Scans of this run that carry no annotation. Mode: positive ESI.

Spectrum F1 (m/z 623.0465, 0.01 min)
331.955|0.052; 351.960|0.057; 353.955|0.048; 393.970|0.184; 395.964|0.048; 413.979|0.123; 415.972|0.143; 455.988|0.146; 457.983|0.069; 475.994|0.192; 477.989|0.360; 478.990|0.044; 540.006|1.000; 541.007|0.095; 558.018|0.307; 559.020|0.059

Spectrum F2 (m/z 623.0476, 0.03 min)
289.943|0.055; 331.953|0.077; 351.960|0.067; 393.971|0.200; 413.977|0.112; 415.973|0.127; 455.988|0.138; 475.995|0.212; 477.989|0.368; 540.007|1.000; 541.008|0.135; 558.016|0.284

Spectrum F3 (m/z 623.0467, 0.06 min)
331.956|0.095; 351.961|0.065; 393.970|0.191; 413.977|0.144; 415.971|0.134; 455.988|0.152; 457.985|0.057; 475.994|0.189; 477.988|0.303; 540.006|1.000; 541.009|0.100; 558.018|0.305

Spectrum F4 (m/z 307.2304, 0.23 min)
98.097|0.333; 128.108|0.120; 140.107|0.070; 170.116|0.043; 212.129|0.173; 230.139|1.000; 231.141|0.086

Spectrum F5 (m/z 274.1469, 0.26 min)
70.065|0.049; 84.081|0.065; 95.061|0.185; 144.102|1.000; 145.105|0.101; 150.094|0.039

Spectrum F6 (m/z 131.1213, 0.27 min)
68.050|0.047; 72.081|0.157; 82.066|0.203; 84.081|1.000; 85.083|0.055

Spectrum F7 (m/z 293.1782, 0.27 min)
70.065|0.382; 72.081|0.183; 84.081|0.184; 96.045|0.068; 112.076|0.135; 114.092|1.000; 115.094|0.129; 144.104|0.077; 146.118|0.090; 150.091|0.496; 151.098|0.072; 154.086|0.104; 162.090|0.108; 179.119|0.092; 180.102|0.093; 209.129|0.782; 210.132|0.090; 216.127|0.062

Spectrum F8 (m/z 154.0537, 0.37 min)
68.050|0.050; 80.050|1.000; 81.053|0.090; 95.061|0.267; 108.045|0.438; 109.047|0.042; 136.040|0.073

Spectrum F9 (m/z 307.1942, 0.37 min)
70.065|0.184; 72.081|0.076; 81.035|0.076; 84.082|0.679; 86.097|0.219; 98.097|0.182; 112.041|0.072; 126.091|0.246; 128.107|0.692; 129.111|0.077; 150.091|0.085; 157.134|0.087; 164.108|0.313; 176.107|0.225; 223.144|1.000; 224.146|0.120; 235.142|0.088; 253.155|0.114

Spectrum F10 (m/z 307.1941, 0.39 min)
70.066|0.144; 84.081|0.660; 86.060|0.084; 86.097|0.336; 96.045|0.114; 98.097|0.227; 112.039|0.078; 126.091|0.286; 128.107|0.545; 145.133|0.109; 150.091|0.165; 164.108|0.373; 165.110|0.071; 176.107|0.198; 194.118|0.087; 223.144|1.000; 224.147|0.093; 253.154|0.088

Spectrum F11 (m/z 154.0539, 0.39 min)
80.050|1.000; 81.053|0.042; 108.045|0.488; 136.039|0.102

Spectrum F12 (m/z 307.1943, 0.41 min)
70.065|0.150; 72.081|0.076; 81.034|0.080; 84.081|0.550; 86.061|0.081; 86.097|0.289; 96.045|0.088; 98.097|0.136; 126.091|0.183; 128.107|0.754; 129.110|0.053; 145.135|0.114; 150.092|0.285; 164.107|0.301; 176.109|0.152; 194.118|0.093; 223.145|1.000; 224.149|0.108

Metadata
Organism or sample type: Homo sapiens
MS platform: maXis
Preparation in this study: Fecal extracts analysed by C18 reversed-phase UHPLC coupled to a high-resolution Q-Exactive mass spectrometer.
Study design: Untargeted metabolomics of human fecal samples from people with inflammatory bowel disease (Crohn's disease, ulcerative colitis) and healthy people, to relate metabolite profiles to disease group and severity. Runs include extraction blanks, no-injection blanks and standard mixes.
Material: feces
Clinical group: Crohn's disease
Project: IBD Severity Part 2 Human Samples
Repository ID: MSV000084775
